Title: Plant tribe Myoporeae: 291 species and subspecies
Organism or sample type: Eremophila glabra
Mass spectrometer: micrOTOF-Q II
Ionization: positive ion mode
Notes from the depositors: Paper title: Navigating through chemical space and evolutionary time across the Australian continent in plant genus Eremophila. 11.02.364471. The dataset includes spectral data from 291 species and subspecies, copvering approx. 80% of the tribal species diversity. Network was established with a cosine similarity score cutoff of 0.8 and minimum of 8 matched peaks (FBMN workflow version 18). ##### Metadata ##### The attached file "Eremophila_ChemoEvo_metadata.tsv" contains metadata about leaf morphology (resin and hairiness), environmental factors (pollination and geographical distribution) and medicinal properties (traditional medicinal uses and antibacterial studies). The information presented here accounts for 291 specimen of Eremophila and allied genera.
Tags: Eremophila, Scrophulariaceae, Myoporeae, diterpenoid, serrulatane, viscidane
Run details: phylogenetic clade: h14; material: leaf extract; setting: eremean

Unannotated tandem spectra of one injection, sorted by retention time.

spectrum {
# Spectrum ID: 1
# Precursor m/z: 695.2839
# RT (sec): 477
m/z (Th) & Int. \\
97.0291 & 21.1 \\
167.0339 & 67.6 \\
177.0538 & 79.2 \\
207.1406 & 24.4 \\
225.1474 & 10.8 \\
245.0813 & 8.4 \\
291.0873 & 100.0 \\
292.0981 & 15.9 \\
309.0944 & 48.8 \\
310.1073 & 10.6 \\
}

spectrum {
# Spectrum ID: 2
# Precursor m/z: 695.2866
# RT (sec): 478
m/z (Th) & Int. \\
97.0277 & 31.9 \\
98.0317 & 6.4 \\
167.0355 & 87.5 \\
177.0553 & 85.8 \\
207.1376 & 24.5 \\
245.0814 & 7.9 \\
291.0866 & 100.0 \\
292.0908 & 18.6 \\
309.0975 & 43.3 \\
310.1021 & 9.8 \\
}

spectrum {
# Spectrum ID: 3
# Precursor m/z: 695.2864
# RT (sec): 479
m/z (Th) & Int. \\
97.0288 & 32.4 \\
167.0348 & 61.1 \\
168.0362 & 16.5 \\
177.0553 & 67.4 \\
178.0550 & 9.7 \\
207.1380 & 24.5 \\
273.0736 & 10.9 \\
291.0858 & 100.0 \\
292.0865 & 14.7 \\
309.0957 & 35.2 \\
}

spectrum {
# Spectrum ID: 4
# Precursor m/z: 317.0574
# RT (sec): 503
m/z (Th) & Int. \\
168.0082 & 2.8 \\
169.0075 & 2.4 \\
257.0563 & 1.6 \\
271.0293 & 1.7 \\
271.0634 & 2.1 \\
273.0466 & 1.8 \\
302.0430 & 100.0 \\
303.0501 & 18.4 \\
304.0528 & 4.2 \\
}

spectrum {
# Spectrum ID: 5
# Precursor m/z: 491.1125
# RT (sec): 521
m/z (Th) & Int. \\
95.0839 & 6.0 \\
183.1399 & 4.6 \\
315.0880 & 100.0 \\
316.0929 & 19.3 \\
415.4001 & 4.5 \\
432.2399 & 15.0 \\
}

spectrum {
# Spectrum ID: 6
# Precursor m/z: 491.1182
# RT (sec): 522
m/z (Th) & Int. \\
300.0660 & 3.4 \\
315.0872 & 100.0 \\
316.0890 & 23.7 \\
373.2388 & 3.5 \\
432.2331 & 11.8 \\
433.2287 & 3.6 \\
}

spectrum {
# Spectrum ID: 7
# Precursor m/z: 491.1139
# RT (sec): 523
m/z (Th) & Int. \\
247.0918 & 7.0 \\
300.0617 & 4.9 \\
315.0888 & 100.0 \\
316.0938 & 16.9 \\
372.2003 & 4.9 \\
414.2216 & 5.0 \\
415.2717 & 5.1 \\
432.2343 & 24.7 \\
433.2365 & 7.3 \\
433.2803 & 5.5 \\
}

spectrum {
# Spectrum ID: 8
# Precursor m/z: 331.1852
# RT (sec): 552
m/z (Th) & Int. \\
171.0783 & 11.5 \\
199.1140 & 15.1 \\
231.1059 & 14.6 \\
239.1073 & 12.5 \\
243.1055 & 100.0 \\
244.1046 & 19.1 \\
257.1173 & 30.8 \\
258.1209 & 10.3 \\
313.1829 & 81.3 \\
314.1935 & 14.5 \\
}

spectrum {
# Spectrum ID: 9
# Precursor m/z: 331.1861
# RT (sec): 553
m/z (Th) & Int. \\
199.1133 & 8.5 \\
225.0903 & 8.0 \\
229.0898 & 6.4 \\
239.1083 & 9.4 \\
243.1006 & 100.0 \\
244.1049 & 20.2 \\
257.1180 & 45.6 \\
295.1689 & 9.8 \\
313.1805 & 74.2 \\
314.1803 & 15.8 \\
}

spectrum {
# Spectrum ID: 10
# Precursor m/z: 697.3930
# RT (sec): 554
m/z (Th) & Int. \\
177.0485 & 5.6 \\
243.1053 & 16.3 \\
257.1171 & 28.8 \\
275.1303 & 14.8 \\
295.1743 & 7.4 \\
313.1812 & 100.0 \\
313.3419 & 8.3 \\
314.1888 & 20.9 \\
331.2000 & 38.2 \\
332.1946 & 14.6 \\
}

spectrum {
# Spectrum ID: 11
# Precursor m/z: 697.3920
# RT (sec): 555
m/z (Th) & Int. \\
243.1016 & 13.7 \\
243.1571 & 5.6 \\
244.1005 & 5.0 \\
251.1656 & 5.2 \\
257.1177 & 23.9 \\
275.1327 & 10.0 \\
295.1820 & 7.1 \\
313.1772 & 100.0 \\
314.1859 & 11.0 \\
331.1973 & 33.5 \\
}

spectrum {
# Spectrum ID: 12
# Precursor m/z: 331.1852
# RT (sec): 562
m/z (Th) & Int. \\
183.0277 & 17.8 \\
199.1113 & 19.2 \\
225.0899 & 14.2 \\
231.1032 & 15.7 \\
243.1041 & 100.0 \\
244.1073 & 20.3 \\
257.1154 & 40.3 \\
295.1687 & 11.1 \\
313.1789 & 90.5 \\
314.1804 & 18.7 \\
}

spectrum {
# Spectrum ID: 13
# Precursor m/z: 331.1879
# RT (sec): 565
m/z (Th) & Int. \\
199.1102 & 22.1 \\
231.1035 & 9.2 \\
239.1078 & 8.0 \\
243.1010 & 100.0 \\
244.1049 & 15.0 \\
257.1170 & 71.1 \\
258.1212 & 11.3 \\
295.1687 & 9.5 \\
313.1785 & 62.9 \\
314.1813 & 15.0 \\
}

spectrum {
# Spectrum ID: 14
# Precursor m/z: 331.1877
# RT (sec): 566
m/z (Th) & Int. \\
171.0800 & 11.7 \\
199.1118 & 11.1 \\
225.0968 & 7.8 \\
239.1053 & 11.3 \\
243.1012 & 92.3 \\
244.1059 & 18.8 \\
257.1187 & 100.0 \\
258.1195 & 18.5 \\
313.1807 & 61.3 \\
314.1825 & 19.7 \\
}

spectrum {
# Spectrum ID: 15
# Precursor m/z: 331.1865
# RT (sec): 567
m/z (Th) & Int. \\
199.1152 & 10.4 \\
225.0890 & 10.3 \\
231.1020 & 7.7 \\
239.1061 & 11.4 \\
243.1015 & 78.3 \\
244.1022 & 13.0 \\
257.1169 & 100.0 \\
258.1189 & 11.0 \\
313.1820 & 47.9 \\
314.1850 & 12.8 \\
}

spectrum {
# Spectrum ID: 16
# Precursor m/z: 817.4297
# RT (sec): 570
m/z (Th) & Int. \\
313.1790 & 16.4 \\
314.1817 & 4.7 \\
331.1913 & 45.1 \\
332.1968 & 8.7 \\
373.1999 & 80.2 \\
374.2079 & 17.1 \\
375.2019 & 2.6 \\
391.2117 & 100.0 \\
392.2154 & 21.0 \\
393.2152 & 4.0 \\
}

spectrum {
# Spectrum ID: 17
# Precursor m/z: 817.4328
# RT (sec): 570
m/z (Th) & Int. \\
313.1791 & 17.1 \\
314.1827 & 4.5 \\
331.1904 & 42.8 \\
332.1910 & 9.1 \\
373.2011 & 79.6 \\
374.2061 & 19.8 \\
375.2066 & 2.8 \\
391.2123 & 100.0 \\
392.2148 & 19.4 \\
393.2180 & 2.4 \\
}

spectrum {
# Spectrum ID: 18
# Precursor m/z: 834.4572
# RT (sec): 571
m/z (Th) & Int. \\
313.1728 & 5.3 \\
331.1885 & 33.2 \\
373.1995 & 37.9 \\
374.2170 & 8.8 \\
391.2132 & 100.0 \\
392.2148 & 23.0 \\
426.2509 & 98.2 \\
427.2535 & 25.1 \\
437.7526 & 5.3 \\
448.2909 & 4.9 \\
}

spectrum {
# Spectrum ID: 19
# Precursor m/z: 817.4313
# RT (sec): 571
m/z (Th) & Int. \\
313.1812 & 16.5 \\
314.1825 & 3.0 \\
331.1919 & 44.3 \\
332.1953 & 9.1 \\
355.1851 & 1.9 \\
373.2012 & 80.7 \\
374.2041 & 18.0 \\
391.2122 & 100.0 \\
392.2152 & 22.1 \\
393.2171 & 2.1 \\
}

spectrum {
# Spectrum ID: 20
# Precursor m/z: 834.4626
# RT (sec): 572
m/z (Th) & Int. \\
313.2121 & 4.4 \\
331.1927 & 27.1 \\
332.2008 & 4.1 \\
373.2005 & 32.1 \\
374.2021 & 10.4 \\
391.2075 & 79.5 \\
392.2132 & 25.7 \\
426.2501 & 100.0 \\
427.2554 & 20.7 \\
428.2546 & 6.5 \\
}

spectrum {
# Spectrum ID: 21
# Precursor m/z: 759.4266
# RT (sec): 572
m/z (Th) & Int. \\
313.1785 & 33.0 \\
314.2064 & 9.0 \\
315.1938 & 61.2 \\
331.1922 & 51.3 \\
332.1880 & 20.1 \\
333.2085 & 42.0 \\
373.1986 & 78.8 \\
374.2015 & 16.6 \\
391.2113 & 100.0 \\
392.2160 & 26.7 \\
}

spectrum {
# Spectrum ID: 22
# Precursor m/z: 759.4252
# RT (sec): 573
m/z (Th) & Int. \\
313.1775 & 23.8 \\
315.1914 & 43.8 \\
316.2117 & 12.6 \\
331.1910 & 60.0 \\
333.2021 & 45.2 \\
333.2517 & 14.9 \\
373.1991 & 100.0 \\
374.2054 & 24.4 \\
391.2103 & 99.2 \\
392.2180 & 28.3 \\
}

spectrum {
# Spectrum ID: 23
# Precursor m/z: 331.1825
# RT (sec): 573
m/z (Th) & Int. \\
189.0890 & 20.1 \\
199.1119 & 19.4 \\
205.0857 & 26.1 \\
227.1062 & 12.4 \\
231.1012 & 13.2 \\
243.1004 & 100.0 \\
244.1054 & 14.9 \\
313.1799 & 69.8 \\
314.1815 & 14.3 \\
315.1936 & 31.7 \\
}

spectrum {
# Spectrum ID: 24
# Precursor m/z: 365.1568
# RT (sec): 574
m/z (Th) & Int. \\
201.1356 & 6.2 \\
205.0786 & 6.5 \\
243.1026 & 21.1 \\
269.1232 & 8.8 \\
270.1110 & 9.2 \\
287.1290 & 100.0 \\
288.1305 & 24.7 \\
305.1407 & 21.6 \\
347.1462 & 26.2 \\
365.1528 & 16.5 \\
}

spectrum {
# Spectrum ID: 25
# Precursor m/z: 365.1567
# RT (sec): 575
m/z (Th) & Int. \\
187.0745 & 10.6 \\
216.1510 & 8.6 \\
243.1021 & 30.9 \\
269.1156 & 13.5 \\
287.1276 & 100.0 \\
288.1308 & 28.2 \\
305.1370 & 44.3 \\
306.1467 & 13.5 \\
347.1542 & 30.3 \\
365.1606 & 18.8 \\
}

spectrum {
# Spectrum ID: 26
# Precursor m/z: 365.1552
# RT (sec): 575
m/z (Th) & Int. \\
187.0749 & 8.4 \\
243.1034 & 20.0 \\
269.1172 & 14.1 \\
287.1270 & 100.0 \\
288.1297 & 16.9 \\
305.1406 & 30.1 \\
306.1409 & 10.6 \\
347.1488 & 38.1 \\
348.1511 & 8.3 \\
365.1548 & 17.2 \\
}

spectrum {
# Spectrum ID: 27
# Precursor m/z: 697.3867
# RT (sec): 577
m/z (Th) & Int. \\
243.0999 & 10.9 \\
257.1207 & 20.4 \\
258.1222 & 6.0 \\
295.1680 & 6.1 \\
313.1801 & 100.0 \\
314.1825 & 22.0 \\
315.1920 & 13.4 \\
331.1899 & 28.8 \\
332.1998 & 8.8 \\
333.2048 & 11.4 \\
}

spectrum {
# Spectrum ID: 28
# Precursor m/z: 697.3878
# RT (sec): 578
m/z (Th) & Int. \\
229.0850 & 4.3 \\
243.1042 & 15.9 \\
257.1208 & 20.8 \\
275.1297 & 9.9 \\
295.1608 & 6.6 \\
313.1799 & 100.0 \\
314.1842 & 28.0 \\
315.1829 & 6.6 \\
331.1924 & 30.8 \\
332.1948 & 10.0 \\
}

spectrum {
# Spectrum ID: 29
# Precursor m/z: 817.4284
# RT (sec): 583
m/z (Th) & Int. \\
313.1797 & 20.4 \\
331.1906 & 35.8 \\
332.1901 & 6.2 \\
355.1850 & 2.9 \\
373.2027 & 100.0 \\
374.2048 & 21.4 \\
375.2372 & 2.9 \\
391.2117 & 99.8 \\
392.2147 & 27.4 \\
393.2272 & 2.9 \\
}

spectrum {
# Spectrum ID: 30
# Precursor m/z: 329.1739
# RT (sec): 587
m/z (Th) & Int. \\
81.0702 & 1.3 \\
168.0037 & 1.3 \\
243.1006 & 3.9 \\
270.0518 & 3.0 \\
273.0305 & 1.4 \\
298.0488 & 5.4 \\
301.0334 & 2.8 \\
313.1776 & 2.1 \\
316.0590 & 100.0 \\
317.0585 & 10.2 \\
}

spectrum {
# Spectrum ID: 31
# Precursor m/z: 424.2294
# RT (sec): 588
m/z (Th) & Int. \\
81.0699 & 28.1 \\
189.0902 & 30.3 \\
205.0860 & 100.0 \\
206.0876 & 16.3 \\
243.1009 & 17.2 \\
265.1548 & 14.5 \\
283.1691 & 22.9 \\
293.1538 & 35.8 \\
311.1643 & 37.4 \\
371.1855 & 16.4 \\
}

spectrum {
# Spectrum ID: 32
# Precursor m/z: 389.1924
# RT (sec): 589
m/z (Th) & Int. \\
81.0693 & 57.1 \\
161.0968 & 33.4 \\
185.0965 & 15.8 \\
189.0919 & 100.0 \\
199.1136 & 15.4 \\
205.0846 & 19.5 \\
227.1093 & 15.5 \\
243.0993 & 18.8 \\
265.1603 & 19.9 \\
311.1634 & 20.5 \\
}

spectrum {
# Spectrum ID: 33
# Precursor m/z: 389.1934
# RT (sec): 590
m/z (Th) & Int. \\
81.0704 & 81.5 \\
161.0945 & 29.0 \\
189.0935 & 100.0 \\
190.0913 & 19.8 \\
205.0836 & 17.7 \\
227.1065 & 23.5 \\
265.1577 & 18.7 \\
283.1706 & 19.7 \\
293.1551 & 20.6 \\
311.1698 & 24.7 \\
}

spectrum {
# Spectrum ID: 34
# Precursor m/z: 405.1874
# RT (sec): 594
m/z (Th) & Int. \\
205.0875 & 42.6 \\
223.1099 & 23.2 \\
243.1044 & 100.0 \\
244.1054 & 23.9 \\
263.1439 & 27.3 \\
265.1586 & 28.3 \\
309.1480 & 55.8 \\
310.1524 & 25.2 \\
327.1564 & 30.0 \\
369.1722 & 42.0 \\
}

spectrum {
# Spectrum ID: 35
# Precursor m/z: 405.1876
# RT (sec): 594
m/z (Th) & Int. \\
205.0883 & 41.2 \\
209.0938 & 17.6 \\
243.1044 & 100.0 \\
244.1023 & 17.6 \\
265.1603 & 22.0 \\
281.1548 & 17.4 \\
309.1490 & 57.7 \\
310.1539 & 17.9 \\
327.1560 & 27.7 \\
369.1697 & 30.0 \\
}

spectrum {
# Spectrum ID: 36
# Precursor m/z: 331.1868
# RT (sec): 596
m/z (Th) & Int. \\
213.1234 & 4.6 \\
239.1102 & 8.3 \\
243.1033 & 5.7 \\
257.1176 & 100.0 \\
258.1201 & 16.1 \\
275.1227 & 8.8 \\
298.0485 & 6.4 \\
313.1813 & 11.3 \\
316.0575 & 18.6 \\
317.0560 & 4.5 \\
}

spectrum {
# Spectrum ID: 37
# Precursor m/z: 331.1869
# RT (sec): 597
m/z (Th) & Int. \\
171.0805 & 3.8 \\
185.0932 & 3.4 \\
239.1030 & 11.6 \\
243.1027 & 4.7 \\
257.1173 & 100.0 \\
258.1188 & 16.5 \\
259.1238 & 3.3 \\
275.1298 & 3.8 \\
313.1797 & 6.3 \\
316.0601 & 13.6 \\
}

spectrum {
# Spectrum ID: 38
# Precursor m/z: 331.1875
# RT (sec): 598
m/z (Th) & Int. \\
171.0798 & 5.2 \\
239.1084 & 6.4 \\
243.0987 & 5.2 \\
257.1174 & 100.0 \\
258.1234 & 16.5 \\
275.1254 & 5.3 \\
298.0482 & 3.9 \\
313.1818 & 8.1 \\
316.0598 & 18.9 \\
317.0573 & 4.0 \\
}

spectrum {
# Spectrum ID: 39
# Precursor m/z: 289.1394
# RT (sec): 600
m/z (Th) & Int. \\
171.0813 & 15.2 \\
184.0935 & 17.3 \\
185.0949 & 29.9 \\
225.1256 & 22.0 \\
227.1141 & 13.4 \\
229.0911 & 11.4 \\
243.1044 & 66.9 \\
253.1215 & 30.3 \\
271.1336 & 100.0 \\
272.1390 & 15.5 \\
}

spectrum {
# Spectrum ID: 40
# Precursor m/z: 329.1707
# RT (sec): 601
m/z (Th) & Int. \\
239.1081 & 10.3 \\
243.1032 & 19.0 \\
257.1172 & 100.0 \\
258.1208 & 6.5 \\
270.0505 & 15.8 \\
271.1331 & 6.0 \\
275.1339 & 7.3 \\
313.1778 & 12.5 \\
315.0544 & 29.1 \\
316.0553 & 78.9 \\
}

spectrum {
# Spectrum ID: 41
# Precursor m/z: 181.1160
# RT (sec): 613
m/z (Th) & Int. \\
79.0532 & 33.2 \\
81.0711 & 20.3 \\
91.0552 & 35.7 \\
93.0693 & 79.2 \\
95.0862 & 43.2 \\
105.0698 & 21.3 \\
107.0852 & 100.0 \\
121.1029 & 36.4 \\
135.1177 & 48.6 \\
163.1132 & 20.4 \\
}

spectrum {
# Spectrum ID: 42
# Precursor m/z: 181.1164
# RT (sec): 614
m/z (Th) & Int. \\
79.0544 & 35.4 \\
91.0542 & 45.8 \\
93.0703 & 100.0 \\
95.0863 & 33.1 \\
105.0690 & 43.5 \\
107.0860 & 89.5 \\
121.1010 & 47.6 \\
135.1149 & 71.2 \\
145.1008 & 28.1 \\
163.1104 & 35.1 \\
}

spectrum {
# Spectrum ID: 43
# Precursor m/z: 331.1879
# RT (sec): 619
m/z (Th) & Int. \\
159.0777 & 7.3 \\
171.0804 & 7.7 \\
205.0874 & 7.1 \\
215.0649 & 11.3 \\
227.1083 & 12.4 \\
239.1091 & 7.7 \\
243.1025 & 14.4 \\
257.1156 & 100.0 \\
258.1211 & 17.6 \\
313.1843 & 17.5 \\
}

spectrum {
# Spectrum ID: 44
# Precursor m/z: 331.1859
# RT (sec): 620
m/z (Th) & Int. \\
171.0789 & 9.7 \\
185.0945 & 11.1 \\
215.0689 & 9.2 \\
227.1085 & 8.4 \\
243.1025 & 25.6 \\
244.1027 & 10.9 \\
255.1304 & 10.5 \\
257.1164 & 100.0 \\
258.1169 & 18.7 \\
313.1800 & 22.8 \\
}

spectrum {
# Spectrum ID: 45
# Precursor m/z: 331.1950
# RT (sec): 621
m/z (Th) & Int. \\
171.0848 & 13.4 \\
187.0782 & 11.0 \\
215.0676 & 13.3 \\
227.1117 & 9.3 \\
227.1537 & 9.5 \\
243.1058 & 12.9 \\
255.1358 & 15.2 \\
257.1163 & 100.0 \\
258.1249 & 12.2 \\
313.1772 & 18.7 \\
}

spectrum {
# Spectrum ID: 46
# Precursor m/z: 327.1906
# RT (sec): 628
m/z (Th) & Int. \\
173.0927 & 5.4 \\
201.0914 & 5.5 \\
211.1134 & 19.7 \\
225.1302 & 35.5 \\
226.1333 & 7.8 \\
227.1051 & 7.9 \\
243.1005 & 8.1 \\
267.1732 & 100.0 \\
268.1802 & 21.4 \\
327.1942 & 17.8 \\
}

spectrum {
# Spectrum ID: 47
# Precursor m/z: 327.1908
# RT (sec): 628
m/z (Th) & Int. \\
93.0702 & 5.2 \\
158.0656 & 5.6 \\
211.1127 & 32.2 \\
212.1165 & 7.0 \\
225.1284 & 51.2 \\
226.1295 & 9.9 \\
227.1089 & 5.1 \\
243.0992 & 11.3 \\
267.1742 & 100.0 \\
268.1776 & 28.1 \\
}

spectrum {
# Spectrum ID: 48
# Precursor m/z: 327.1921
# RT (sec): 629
m/z (Th) & Int. \\
69.0679 & 4.5 \\
159.0752 & 4.8 \\
211.1130 & 28.4 \\
225.1283 & 49.8 \\
226.1412 & 10.6 \\
267.1744 & 100.0 \\
268.1749 & 20.4 \\
295.1755 & 5.5 \\
296.1793 & 4.4 \\
}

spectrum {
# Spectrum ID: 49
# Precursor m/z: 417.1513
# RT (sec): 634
m/z (Th) & Int. \\
95.0869 & 23.1 \\
213.0567 & 22.7 \\
241.0471 & 54.4 \\
242.0534 & 17.1 \\
243.0605 & 16.3 \\
289.0714 & 18.0 \\
295.1296 & 20.1 \\
323.1287 & 100.0 \\
324.1344 & 24.8 \\
341.1408 & 16.6 \\
}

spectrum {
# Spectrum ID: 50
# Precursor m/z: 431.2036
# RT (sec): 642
m/z (Th) & Int. \\
211.1122 & 9.5 \\
237.0900 & 14.6 \\
255.1011 & 100.0 \\
256.1070 & 18.8 \\
257.1216 & 6.9 \\
297.1110 & 19.1 \\
311.1628 & 14.8 \\
315.1205 & 16.0 \\
357.1383 & 36.2 \\
358.1388 & 10.6 \\
}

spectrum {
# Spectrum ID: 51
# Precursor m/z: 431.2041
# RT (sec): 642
m/z (Th) & Int. \\
211.1152 & 8.3 \\
237.0962 & 20.3 \\
255.1023 & 100.0 \\
256.1023 & 18.2 \\
293.1521 & 12.6 \\
297.1155 & 38.7 \\
311.1670 & 12.8 \\
315.1238 & 13.1 \\
357.1322 & 40.6 \\
358.1405 & 15.6 \\
}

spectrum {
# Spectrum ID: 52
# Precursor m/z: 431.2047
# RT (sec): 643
m/z (Th) & Int. \\
211.1147 & 11.4 \\
237.0924 & 20.2 \\
255.1020 & 100.0 \\
256.1053 & 21.1 \\
293.1541 & 7.8 \\
297.1122 & 33.1 \\
311.1648 & 7.9 \\
315.1295 & 8.8 \\
357.1358 & 44.8 \\
358.1346 & 9.6 \\
}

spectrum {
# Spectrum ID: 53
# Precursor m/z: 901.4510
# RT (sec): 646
m/z (Th) & Int. \\
285.1136 & 2.3 \\
355.1897 & 14.5 \\
356.1974 & 2.6 \\
373.2009 & 100.0 \\
373.3781 & 1.6 \\
374.2075 & 24.5 \\
375.2049 & 3.4 \\
415.2141 & 4.9 \\
433.2227 & 7.5 \\
434.2321 & 1.6 \\
}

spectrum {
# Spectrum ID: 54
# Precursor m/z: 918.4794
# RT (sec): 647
m/z (Th) & Int. \\
355.1933 & 3.4 \\
373.2040 & 80.5 \\
374.2037 & 18.0 \\
375.2039 & 3.7 \\
415.2075 & 3.9 \\
433.2207 & 15.1 \\
434.2277 & 3.7 \\
468.2592 & 100.0 \\
469.2592 & 29.0 \\
470.2568 & 4.5 \\
}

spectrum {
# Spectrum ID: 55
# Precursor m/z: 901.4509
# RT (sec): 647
m/z (Th) & Int. \\
285.1168 & 2.8 \\
355.1888 & 19.8 \\
356.1900 & 3.0 \\
371.2093 & 2.7 \\
373.2030 & 100.0 \\
374.2040 & 25.2 \\
375.2094 & 3.4 \\
415.2076 & 4.6 \\
416.2350 & 2.8 \\
433.2213 & 9.7 \\
}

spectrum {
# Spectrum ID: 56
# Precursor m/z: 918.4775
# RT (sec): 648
m/z (Th) & Int. \\
355.1806 & 3.2 \\
373.2005 & 82.2 \\
374.2060 & 14.1 \\
415.2135 & 4.3 \\
433.2384 & 15.1 \\
468.2617 & 100.0 \\
468.4424 & 4.1 \\
469.2633 & 23.2 \\
470.2631 & 7.5 \\
548.2778 & 2.8 \\
}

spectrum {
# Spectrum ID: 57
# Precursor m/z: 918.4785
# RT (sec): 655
m/z (Th) & Int. \\
373.2032 & 66.3 \\
374.2066 & 12.7 \\
415.2145 & 7.1 \\
417.3672 & 3.2 \\
418.2299 & 3.3 \\
433.2250 & 26.3 \\
434.2286 & 4.3 \\
468.2599 & 100.0 \\
469.2663 & 24.9 \\
470.2555 & 7.0 \\
}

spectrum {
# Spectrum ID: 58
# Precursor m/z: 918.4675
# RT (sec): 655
m/z (Th) & Int. \\
373.2029 & 68.7 \\
374.2020 & 11.0 \\
415.2165 & 7.1 \\
433.2234 & 27.0 \\
434.2201 & 6.8 \\
434.3770 & 3.2 \\
468.2581 & 100.0 \\
469.2635 & 25.8 \\
470.2711 & 4.6 \\
549.5589 & 3.4 \\
}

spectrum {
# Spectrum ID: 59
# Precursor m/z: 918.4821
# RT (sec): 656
m/z (Th) & Int. \\
355.1969 & 4.2 \\
373.1998 & 44.6 \\
374.1968 & 7.2 \\
374.2542 & 7.1 \\
433.2256 & 21.0 \\
434.2211 & 10.7 \\
451.2595 & 3.6 \\
468.2581 & 100.0 \\
469.2532 & 25.2 \\
473.2076 & 4.2 \\
}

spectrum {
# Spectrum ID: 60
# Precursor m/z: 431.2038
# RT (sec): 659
m/z (Th) & Int. \\
79.0546 & 14.6 \\
81.0698 & 100.0 \\
161.0948 & 40.5 \\
189.0913 & 54.5 \\
205.0890 & 24.0 \\
227.1048 & 16.0 \\
231.1017 & 81.2 \\
245.1232 & 17.9 \\
255.1783 & 19.9 \\
283.1650 & 34.5 \\
}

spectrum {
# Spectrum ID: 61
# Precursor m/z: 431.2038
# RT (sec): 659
m/z (Th) & Int. \\
81.0697 & 100.0 \\
161.0955 & 28.4 \\
189.0895 & 68.6 \\
205.0844 & 14.1 \\
231.1037 & 79.1 \\
232.1034 & 12.4 \\
245.1182 & 12.8 \\
255.1779 & 14.4 \\
283.1680 & 21.5 \\
353.1800 & 11.8 \\
}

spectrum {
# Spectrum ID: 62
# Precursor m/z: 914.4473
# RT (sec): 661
m/z (Th) & Int. \\
371.1885 & 22.4 \\
373.2061 & 7.3 \\
413.1974 & 14.2 \\
414.1998 & 9.9 \\
431.2063 & 64.9 \\
432.2071 & 12.7 \\
433.2205 & 6.8 \\
466.2430 & 100.0 \\
467.2519 & 12.2 \\
468.2714 & 14.1 \\
}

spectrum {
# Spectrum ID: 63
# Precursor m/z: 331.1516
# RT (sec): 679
m/z (Th) & Int. \\
185.0959 & 16.2 \\
225.1277 & 17.6 \\
229.0861 & 24.5 \\
243.0973 & 26.0 \\
243.1309 & 23.3 \\
253.1276 & 24.5 \\
271.1365 & 100.0 \\
272.1326 & 13.6 \\
313.1407 & 17.3 \\
313.1888 & 10.6 \\
}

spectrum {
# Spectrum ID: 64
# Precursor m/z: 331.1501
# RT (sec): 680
m/z (Th) & Int. \\
185.0967 & 10.7 \\
225.1255 & 20.1 \\
227.1064 & 9.2 \\
229.0871 & 14.0 \\
243.1021 & 26.8 \\
243.1347 & 17.0 \\
253.1188 & 18.9 \\
271.1323 & 100.0 \\
272.1366 & 22.7 \\
313.1421 & 23.4 \\
}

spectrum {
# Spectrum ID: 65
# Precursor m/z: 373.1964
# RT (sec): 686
m/z (Th) & Int. \\
171.0795 & 15.2 \\
229.1190 & 15.3 \\
239.1069 & 47.8 \\
243.0990 & 8.3 \\
255.1014 & 13.7 \\
257.1172 & 100.0 \\
258.1230 & 21.4 \\
294.1526 & 8.5 \\
299.1246 & 43.9 \\
313.1765 & 11.5 \\
}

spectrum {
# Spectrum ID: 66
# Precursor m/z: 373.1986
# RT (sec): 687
m/z (Th) & Int. \\
171.0796 & 22.7 \\
215.0710 & 9.7 \\
229.1203 & 11.8 \\
239.1076 & 53.1 \\
240.1096 & 15.0 \\
257.1173 & 100.0 \\
258.1243 & 19.0 \\
295.1687 & 10.9 \\
299.1312 & 45.1 \\
300.1302 & 10.8 \\
}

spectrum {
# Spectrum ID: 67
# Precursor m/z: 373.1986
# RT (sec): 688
m/z (Th) & Int. \\
171.0802 & 20.2 \\
213.1252 & 9.2 \\
215.0709 & 8.6 \\
239.1073 & 55.0 \\
240.1106 & 10.9 \\
257.1178 & 100.0 \\
258.1220 & 19.6 \\
295.1699 & 6.8 \\
299.1281 & 49.4 \\
300.1300 & 8.1 \\
}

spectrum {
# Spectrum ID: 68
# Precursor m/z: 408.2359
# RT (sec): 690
m/z (Th) & Int. \\
95.0858 & 100.0 \\
171.0806 & 12.8 \\
205.0859 & 73.1 \\
206.0863 & 11.7 \\
215.0737 & 23.6 \\
231.1028 & 13.7 \\
257.1160 & 51.6 \\
295.1712 & 10.0 \\
299.1284 & 26.4 \\
313.1770 & 11.3 \\
}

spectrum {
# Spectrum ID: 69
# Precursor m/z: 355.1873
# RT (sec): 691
m/z (Th) & Int. \\
211.1128 & 22.5 \\
213.1288 & 12.6 \\
225.1268 & 29.8 \\
235.1064 & 10.7 \\
239.1122 & 25.8 \\
253.1216 & 25.7 \\
267.1776 & 13.5 \\
277.1626 & 13.9 \\
295.1701 & 100.0 \\
296.1727 & 16.2 \\
}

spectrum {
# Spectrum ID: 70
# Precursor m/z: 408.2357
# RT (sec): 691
m/z (Th) & Int. \\
95.0862 & 100.0 \\
96.0900 & 14.7 \\
171.0837 & 16.7 \\
205.0879 & 93.3 \\
215.0686 & 32.2 \\
231.1058 & 16.5 \\
239.1064 & 20.4 \\
257.1160 & 64.9 \\
295.1701 & 26.4 \\
299.1313 & 32.9 \\
}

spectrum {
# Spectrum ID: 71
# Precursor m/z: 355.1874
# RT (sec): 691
m/z (Th) & Int. \\
211.1101 & 13.2 \\
213.1285 & 9.0 \\
225.1234 & 27.6 \\
235.1181 & 8.2 \\
239.1075 & 22.7 \\
253.1235 & 23.3 \\
267.1708 & 15.2 \\
277.1646 & 7.5 \\
295.1697 & 100.0 \\
296.1743 & 16.0 \\
}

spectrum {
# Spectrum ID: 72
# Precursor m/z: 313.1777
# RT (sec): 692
m/z (Th) & Int. \\
95.0886 & 28.4 \\
161.0994 & 25.3 \\
171.0795 & 30.5 \\
187.0734 & 15.6 \\
205.0875 & 23.5 \\
215.0703 & 100.0 \\
216.0704 & 19.2 \\
231.1011 & 13.5 \\
243.0965 & 17.9 \\
257.1171 & 16.2 \\
}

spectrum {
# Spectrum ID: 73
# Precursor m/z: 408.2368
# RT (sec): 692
m/z (Th) & Int. \\
95.0865 & 100.0 \\
205.0863 & 98.5 \\
215.0703 & 31.1 \\
225.1220 & 20.0 \\
231.1038 & 25.3 \\
239.1063 & 39.5 \\
257.1174 & 80.7 \\
295.1681 & 23.4 \\
299.1264 & 36.3 \\
313.1789 & 22.2 \\
}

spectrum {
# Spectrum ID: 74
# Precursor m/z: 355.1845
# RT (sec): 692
m/z (Th) & Int. \\
211.1113 & 18.6 \\
213.1240 & 12.3 \\
225.1301 & 27.1 \\
239.1101 & 20.3 \\
253.1198 & 24.0 \\
267.1727 & 20.8 \\
277.1616 & 11.7 \\
295.1690 & 100.0 \\
296.1730 & 22.8 \\
313.1859 & 12.7 \\
}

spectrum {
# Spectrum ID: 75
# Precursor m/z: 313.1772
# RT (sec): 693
m/z (Th) & Int. \\
95.0845 & 60.5 \\
161.0987 & 24.4 \\
171.0806 & 29.0 \\
187.0757 & 21.0 \\
199.1110 & 23.4 \\
205.0848 & 49.9 \\
215.0698 & 100.0 \\
216.0747 & 14.6 \\
231.1005 & 16.6 \\
243.1056 & 18.4 \\
}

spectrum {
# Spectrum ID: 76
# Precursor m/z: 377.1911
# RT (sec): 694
m/z (Th) & Int. \\
231.1048 & 11.8 \\
241.1187 & 10.6 \\
243.1049 & 15.6 \\
255.1720 & 11.3 \\
299.1632 & 100.0 \\
300.1668 & 22.7 \\
317.1748 & 36.0 \\
359.1877 & 43.3 \\
360.1927 & 17.1 \\
377.1948 & 27.6 \\
}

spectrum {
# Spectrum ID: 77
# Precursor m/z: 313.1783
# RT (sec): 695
m/z (Th) & Int. \\
69.0696 & 13.5 \\
95.0852 & 40.7 \\
109.1005 & 11.7 \\
159.0802 & 15.8 \\
161.0952 & 33.8 \\
171.0837 & 27.2 \\
187.0744 & 14.3 \\
205.0849 & 37.1 \\
215.0722 & 100.0 \\
231.1024 & 19.8 \\
}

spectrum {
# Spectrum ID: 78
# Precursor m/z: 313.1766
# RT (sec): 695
m/z (Th) & Int. \\
95.0852 & 35.1 \\
159.0791 & 14.3 \\
161.0973 & 18.2 \\
171.0829 & 28.1 \\
187.0726 & 17.0 \\
205.0867 & 44.5 \\
215.0719 & 100.0 \\
216.0759 & 9.6 \\
231.1021 & 13.6 \\
243.1035 & 12.0 \\
}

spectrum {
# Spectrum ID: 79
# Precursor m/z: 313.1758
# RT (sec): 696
m/z (Th) & Int. \\
95.0856 & 51.6 \\
161.0962 & 26.8 \\
171.0816 & 29.4 \\
187.0756 & 16.5 \\
205.0874 & 39.4 \\
215.0698 & 100.0 \\
216.0747 & 11.1 \\
231.1044 & 17.8 \\
243.1040 & 14.4 \\
257.1166 & 12.0 \\
}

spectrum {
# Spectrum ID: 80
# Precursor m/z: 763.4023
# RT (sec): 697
m/z (Th) & Int. \\
95.0867 & 40.8 \\
205.0870 & 25.3 \\
231.1025 & 21.0 \\
257.1162 & 77.5 \\
299.1270 & 69.3 \\
313.1821 & 68.4 \\
317.1393 & 22.0 \\
355.1911 & 71.3 \\
373.2019 & 100.0 \\
374.2079 & 23.5 \\
}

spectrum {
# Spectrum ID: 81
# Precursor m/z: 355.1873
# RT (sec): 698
m/z (Th) & Int. \\
83.0488 & 11.6 \\
211.1115 & 18.6 \\
213.1276 & 8.5 \\
225.1279 & 25.3 \\
239.1059 & 33.3 \\
253.1221 & 25.5 \\
267.1723 & 21.2 \\
277.1609 & 9.3 \\
295.1701 & 100.0 \\
296.1701 & 25.5 \\
}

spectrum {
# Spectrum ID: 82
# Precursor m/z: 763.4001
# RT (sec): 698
m/z (Th) & Int. \\
95.0859 & 27.4 \\
205.0871 & 19.7 \\
257.1176 & 56.1 \\
299.1282 & 55.8 \\
300.1336 & 16.5 \\
313.1801 & 48.5 \\
317.1388 & 17.9 \\
355.1902 & 55.9 \\
373.2024 & 100.0 \\
374.2054 & 25.1 \\
}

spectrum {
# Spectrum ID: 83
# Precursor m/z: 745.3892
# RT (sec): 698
m/z (Th) & Int. \\
257.1188 & 26.1 \\
258.1235 & 4.6 \\
299.1276 & 25.0 \\
300.1334 & 5.3 \\
313.1844 & 6.2 \\
317.1414 & 6.0 \\
355.1903 & 69.7 \\
356.1972 & 17.7 \\
373.2019 & 100.0 \\
374.2041 & 16.9 \\
}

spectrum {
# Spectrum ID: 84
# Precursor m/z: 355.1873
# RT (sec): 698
m/z (Th) & Int. \\
211.1128 & 19.8 \\
213.1290 & 9.4 \\
225.1277 & 22.7 \\
239.1053 & 30.5 \\
253.1239 & 29.8 \\
254.1277 & 10.0 \\
267.1684 & 14.7 \\
277.1606 & 10.0 \\
295.1691 & 100.0 \\
296.1735 & 24.3 \\
}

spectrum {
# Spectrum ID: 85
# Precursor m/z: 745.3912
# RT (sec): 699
m/z (Th) & Int. \\
257.1179 & 28.1 \\
258.1192 & 5.7 \\
295.1694 & 4.8 \\
299.1284 & 26.2 \\
313.1775 & 5.1 \\
317.1400 & 8.5 \\
355.1911 & 63.8 \\
356.1956 & 13.5 \\
373.2021 & 100.0 \\
374.2049 & 21.1 \\
}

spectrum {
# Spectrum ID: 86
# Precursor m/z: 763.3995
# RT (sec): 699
m/z (Th) & Int. \\
95.0864 & 23.7 \\
205.0858 & 23.4 \\
257.1167 & 56.9 \\
299.1291 & 57.0 \\
313.1810 & 39.5 \\
317.1383 & 17.0 \\
355.1919 & 56.0 \\
356.1955 & 12.7 \\
373.2012 & 100.0 \\
374.2065 & 25.2 \\
}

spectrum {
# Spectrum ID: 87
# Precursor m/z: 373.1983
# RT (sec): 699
m/z (Th) & Int. \\
171.0817 & 20.9 \\
213.1284 & 4.9 \\
215.0723 & 7.2 \\
239.1074 & 66.2 \\
240.1106 & 13.0 \\
257.1183 & 100.0 \\
258.1215 & 17.7 \\
295.1704 & 8.2 \\
299.1285 & 46.5 \\
300.1317 & 8.8 \\
}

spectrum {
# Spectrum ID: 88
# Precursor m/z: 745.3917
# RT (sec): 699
m/z (Th) & Int. \\
257.1170 & 31.3 \\
258.1225 & 5.0 \\
295.1707 & 4.8 \\
299.1280 & 29.4 \\
313.1818 & 5.0 \\
317.1404 & 7.1 \\
355.1904 & 60.0 \\
356.1947 & 10.3 \\
373.2018 & 100.0 \\
374.2073 & 23.3 \\
}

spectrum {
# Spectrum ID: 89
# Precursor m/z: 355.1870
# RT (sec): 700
m/z (Th) & Int. \\
83.0508 & 7.6 \\
211.1139 & 18.3 \\
213.1254 & 8.9 \\
225.1268 & 26.5 \\
239.1071 & 26.7 \\
253.1225 & 25.7 \\
267.1796 & 16.4 \\
277.1577 & 10.4 \\
295.1697 & 100.0 \\
296.1697 & 23.1 \\
}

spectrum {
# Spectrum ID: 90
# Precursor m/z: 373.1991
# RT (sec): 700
m/z (Th) & Int. \\
171.0808 & 21.5 \\
213.1306 & 4.9 \\
215.0710 & 5.7 \\
239.1076 & 63.9 \\
240.1109 & 10.7 \\
257.1180 & 100.0 \\
258.1217 & 17.5 \\
295.1684 & 9.1 \\
299.1287 & 46.3 \\
300.1318 & 7.7 \\
}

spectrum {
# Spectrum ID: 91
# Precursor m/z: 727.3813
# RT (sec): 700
m/z (Th) & Int. \\
257.1146 & 4.0 \\
295.1694 & 5.2 \\
296.1789 & 2.5 \\
299.1305 & 2.6 \\
355.1912 & 100.0 \\
356.1956 & 22.4 \\
357.1947 & 2.1 \\
373.2032 & 12.6 \\
374.2097 & 2.2 \\
709.3984 & 2.0 \\
}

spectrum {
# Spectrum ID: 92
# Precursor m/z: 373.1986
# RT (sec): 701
m/z (Th) & Int. \\
171.0817 & 19.3 \\
213.1266 & 5.8 \\
215.0700 & 7.6 \\
239.1072 & 64.5 \\
240.1118 & 10.6 \\
257.1183 & 100.0 \\
258.1218 & 18.2 \\
295.1722 & 9.0 \\
299.1286 & 49.7 \\
300.1323 & 8.6 \\
}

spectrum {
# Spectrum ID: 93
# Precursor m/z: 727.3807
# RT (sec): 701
m/z (Th) & Int. \\
257.1173 & 6.8 \\
295.1705 & 4.3 \\
299.1286 & 3.1 \\
355.1907 & 100.0 \\
355.3241 & 2.4 \\
356.1958 & 18.3 \\
357.1908 & 2.9 \\
373.2016 & 18.7 \\
374.2027 & 3.8 \\
709.3657 & 2.7 \\
}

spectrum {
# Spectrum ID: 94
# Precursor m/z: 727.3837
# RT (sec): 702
m/z (Th) & Int. \\
95.0853 & 1.9 \\
257.1127 & 5.1 \\
295.1690 & 5.1 \\
299.1255 & 5.1 \\
300.1232 & 2.4 \\
355.1932 & 100.0 \\
356.1967 & 26.4 \\
357.1927 & 3.8 \\
373.2018 & 20.3 \\
374.1973 & 3.6 \\
}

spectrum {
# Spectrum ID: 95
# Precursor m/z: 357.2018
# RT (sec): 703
m/z (Th) & Int. \\
211.1128 & 29.3 \\
225.1263 & 38.8 \\
237.1292 & 19.6 \\
239.1094 & 23.1 \\
241.1248 & 17.2 \\
253.1206 & 33.2 \\
267.1729 & 18.9 \\
295.1693 & 100.0 \\
296.1715 & 45.5 \\
297.1821 & 36.7 \\
}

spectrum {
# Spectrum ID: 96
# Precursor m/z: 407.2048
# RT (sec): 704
m/z (Th) & Int. \\
95.0862 & 91.4 \\
205.0859 & 100.0 \\
215.0686 & 33.9 \\
231.1057 & 22.9 \\
257.1185 & 65.3 \\
258.1222 & 15.4 \\
295.1726 & 18.7 \\
299.1279 & 47.2 \\
311.1664 & 25.3 \\
313.1764 & 18.3 \\
}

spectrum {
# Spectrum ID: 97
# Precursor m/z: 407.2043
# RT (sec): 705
m/z (Th) & Int. \\
95.0856 & 100.0 \\
205.0869 & 96.9 \\
206.0904 & 18.4 \\
215.0721 & 36.0 \\
231.1004 & 30.3 \\
257.1202 & 67.2 \\
283.1714 & 18.0 \\
299.1277 & 37.3 \\
311.1642 & 31.4 \\
313.1766 & 18.0 \\
}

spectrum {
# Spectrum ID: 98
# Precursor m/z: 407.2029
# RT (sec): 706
m/z (Th) & Int. \\
95.0867 & 94.4 \\
205.0869 & 100.0 \\
231.1055 & 29.0 \\
239.1078 & 23.9 \\
257.1174 & 65.2 \\
295.1664 & 26.3 \\
299.1272 & 52.8 \\
311.1688 & 28.3 \\
329.1769 & 25.6 \\
343.1941 & 19.9 \\
}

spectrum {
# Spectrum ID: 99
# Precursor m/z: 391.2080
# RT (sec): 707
m/z (Th) & Int. \\
95.0860 & 100.0 \\
171.0796 & 21.0 \\
205.0857 & 94.9 \\
206.0898 & 16.1 \\
215.0694 & 39.0 \\
231.1010 & 16.2 \\
239.1073 & 40.1 \\
257.1179 & 57.0 \\
295.1694 & 20.2 \\
299.1313 & 33.3 \\
}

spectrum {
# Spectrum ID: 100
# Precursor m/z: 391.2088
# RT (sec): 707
m/z (Th) & Int. \\
95.0858 & 100.0 \\
171.0824 & 17.4 \\
205.0864 & 95.7 \\
206.0890 & 12.5 \\
215.0708 & 34.7 \\
231.1030 & 12.9 \\
239.1063 & 37.5 \\
257.1182 & 51.7 \\
295.1694 & 19.4 \\
299.1275 & 39.9 \\
}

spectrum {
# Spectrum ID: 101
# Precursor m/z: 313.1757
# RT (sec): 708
m/z (Th) & Int. \\
95.0852 & 39.1 \\
159.0785 & 10.6 \\
161.0971 & 25.0 \\
171.0830 & 27.4 \\
205.0840 & 30.8 \\
215.0712 & 100.0 \\
216.0751 & 12.8 \\
231.1066 & 11.0 \\
243.1027 & 13.3 \\
257.1158 & 12.1 \\
}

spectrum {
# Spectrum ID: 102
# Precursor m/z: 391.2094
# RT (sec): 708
m/z (Th) & Int. \\
95.0864 & 100.0 \\
161.0963 & 15.1 \\
171.0805 & 23.0 \\
205.0866 & 85.9 \\
215.0720 & 35.7 \\
231.0998 & 13.7 \\
239.1071 & 35.5 \\
257.1180 & 47.5 \\
295.1699 & 16.7 \\
299.1301 & 39.1 \\
}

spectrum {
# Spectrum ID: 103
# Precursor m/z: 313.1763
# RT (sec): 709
m/z (Th) & Int. \\
95.0854 & 34.3 \\
161.0958 & 23.4 \\
171.0820 & 27.8 \\
187.0750 & 19.1 \\
205.0867 & 26.6 \\
215.0706 & 100.0 \\
216.0749 & 11.2 \\
231.1024 & 17.1 \\
239.1050 & 12.6 \\
243.1028 & 16.2 \\
}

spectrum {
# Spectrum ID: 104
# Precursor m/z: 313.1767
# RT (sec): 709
m/z (Th) & Int. \\
67.0546 & 13.2 \\
95.0855 & 48.9 \\
159.0815 & 13.4 \\
161.0967 & 28.4 \\
171.0806 & 26.8 \\
187.0759 & 16.6 \\
205.0866 & 30.2 \\
215.0720 & 100.0 \\
216.0745 & 16.0 \\
243.1080 & 14.8 \\
}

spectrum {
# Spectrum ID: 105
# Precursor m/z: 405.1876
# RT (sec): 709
m/z (Th) & Int. \\
95.0849 & 25.6 \\
203.0699 & 36.3 \\
205.0864 & 35.5 \\
229.0853 & 51.9 \\
230.0944 & 31.1 \\
258.1268 & 30.1 \\
299.1280 & 17.5 \\
311.1668 & 24.4 \\
313.1427 & 100.0 \\
345.1743 & 36.4 \\
}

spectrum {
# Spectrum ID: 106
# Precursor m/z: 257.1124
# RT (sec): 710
m/z (Th) & Int. \\
157.0659 & 27.1 \\
171.0805 & 100.0 \\
172.0817 & 19.7 \\
183.1170 & 33.9 \\
185.0954 & 19.7 \\
197.0646 & 26.6 \\
211.0770 & 28.5 \\
211.1128 & 23.8 \\
215.0710 & 54.6 \\
239.1076 & 84.6 \\
}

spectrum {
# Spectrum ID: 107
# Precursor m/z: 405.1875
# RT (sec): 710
m/z (Th) & Int. \\
95.0859 & 26.6 \\
203.0713 & 20.6 \\
205.0868 & 24.3 \\
229.0863 & 59.6 \\
230.0919 & 23.7 \\
257.1182 & 20.4 \\
258.1243 & 50.0 \\
311.1632 & 20.4 \\
313.1437 & 100.0 \\
345.1671 & 33.7 \\
}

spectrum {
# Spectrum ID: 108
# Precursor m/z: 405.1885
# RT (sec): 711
m/z (Th) & Int. \\
95.0846 & 26.3 \\
203.0686 & 37.9 \\
205.0877 & 27.8 \\
229.0861 & 53.9 \\
230.0941 & 34.8 \\
257.1153 & 19.5 \\
258.1249 & 56.6 \\
311.1669 & 24.4 \\
313.1451 & 100.0 \\
345.1719 & 59.7 \\
}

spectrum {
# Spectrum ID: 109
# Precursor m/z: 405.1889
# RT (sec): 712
m/z (Th) & Int. \\
95.0876 & 20.4 \\
203.0695 & 27.1 \\
205.0896 & 29.3 \\
229.0866 & 59.1 \\
230.0949 & 41.8 \\
257.1176 & 28.5 \\
258.1269 & 83.7 \\
311.1634 & 30.2 \\
313.1449 & 100.0 \\
345.1665 & 55.2 \\
}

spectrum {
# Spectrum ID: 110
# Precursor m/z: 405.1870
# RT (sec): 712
m/z (Th) & Int. \\
95.0848 & 23.4 \\
203.0735 & 33.8 \\
205.0881 & 26.2 \\
229.0864 & 62.9 \\
230.0958 & 33.9 \\
257.1150 & 21.3 \\
258.1249 & 100.0 \\
313.1449 & 81.5 \\
345.1666 & 57.6 \\
346.1714 & 22.8 \\
}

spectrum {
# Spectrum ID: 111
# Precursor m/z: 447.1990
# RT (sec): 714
m/z (Th) & Int. \\
205.0818 & 36.7 \\
227.1063 & 22.2 \\
253.1252 & 18.5 \\
257.1158 & 18.1 \\
271.1324 & 100.0 \\
272.1354 & 22.6 \\
309.1448 & 23.1 \\
313.1404 & 23.5 \\
313.1770 & 13.1 \\
327.1581 & 24.3 \\
}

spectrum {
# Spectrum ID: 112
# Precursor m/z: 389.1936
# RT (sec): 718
m/z (Th) & Int. \\
185.0944 & 27.2 \\
205.0843 & 77.4 \\
215.1412 & 52.2 \\
229.1220 & 40.4 \\
243.1107 & 30.4 \\
253.1212 & 32.5 \\
271.1342 & 100.0 \\
301.1429 & 30.4 \\
311.1649 & 40.5 \\
371.1886 & 27.6 \\
}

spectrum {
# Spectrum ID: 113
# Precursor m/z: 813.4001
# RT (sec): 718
m/z (Th) & Int. \\
205.0846 & 26.0 \\
215.1440 & 37.5 \\
271.1328 & 100.0 \\
272.1411 & 19.3 \\
301.1458 & 18.2 \\
311.1642 & 12.3 \\
313.1449 & 18.9 \\
329.1741 & 18.8 \\
371.1873 & 18.9 \\
389.1969 & 14.3 \\
}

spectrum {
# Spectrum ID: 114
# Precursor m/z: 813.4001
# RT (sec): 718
m/z (Th) & Int. \\
205.0858 & 20.3 \\
215.1446 & 30.1 \\
229.1200 & 14.2 \\
271.1336 & 100.0 \\
272.1368 & 12.9 \\
301.1438 & 17.4 \\
311.1652 & 19.1 \\
313.1447 & 13.0 \\
329.1734 & 16.8 \\
371.1884 & 15.9 \\
}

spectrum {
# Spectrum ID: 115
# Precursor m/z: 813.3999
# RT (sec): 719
m/z (Th) & Int. \\
205.0868 & 14.5 \\
215.1422 & 38.1 \\
229.1207 & 13.0 \\
271.1332 & 100.0 \\
272.1370 & 19.9 \\
301.1451 & 21.8 \\
311.1619 & 20.2 \\
313.1473 & 12.0 \\
329.1759 & 13.4 \\
371.1842 & 17.8 \\
}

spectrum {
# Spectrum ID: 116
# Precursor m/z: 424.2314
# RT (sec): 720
m/z (Th) & Int. \\
95.0847 & 85.3 \\
205.0851 & 100.0 \\
215.0681 & 30.2 \\
229.1203 & 21.9 \\
231.0993 & 23.9 \\
239.1040 & 20.2 \\
257.1165 & 54.7 \\
258.1223 & 21.6 \\
271.1337 & 32.4 \\
299.1299 & 46.5 \\
}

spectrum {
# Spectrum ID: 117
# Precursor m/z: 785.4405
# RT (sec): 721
m/z (Th) & Int. \\
205.0866 & 10.5 \\
297.1853 & 12.9 \\
315.1966 & 25.6 \\
316.1972 & 7.9 \\
357.2065 & 97.5 \\
358.2065 & 22.1 \\
375.2181 & 100.0 \\
376.2205 & 29.2 \\
393.2281 & 98.1 \\
394.2322 & 25.5 \\
}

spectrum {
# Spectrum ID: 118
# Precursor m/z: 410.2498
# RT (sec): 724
m/z (Th) & Int. \\
205.0889 & 100.0 \\
227.1426 & 24.8 \\
231.1022 & 27.4 \\
241.1244 & 25.6 \\
241.1566 & 25.9 \\
297.1861 & 91.0 \\
298.1877 & 29.7 \\
315.1949 & 44.1 \\
357.2057 & 34.0 \\
375.2189 & 29.1 \\
}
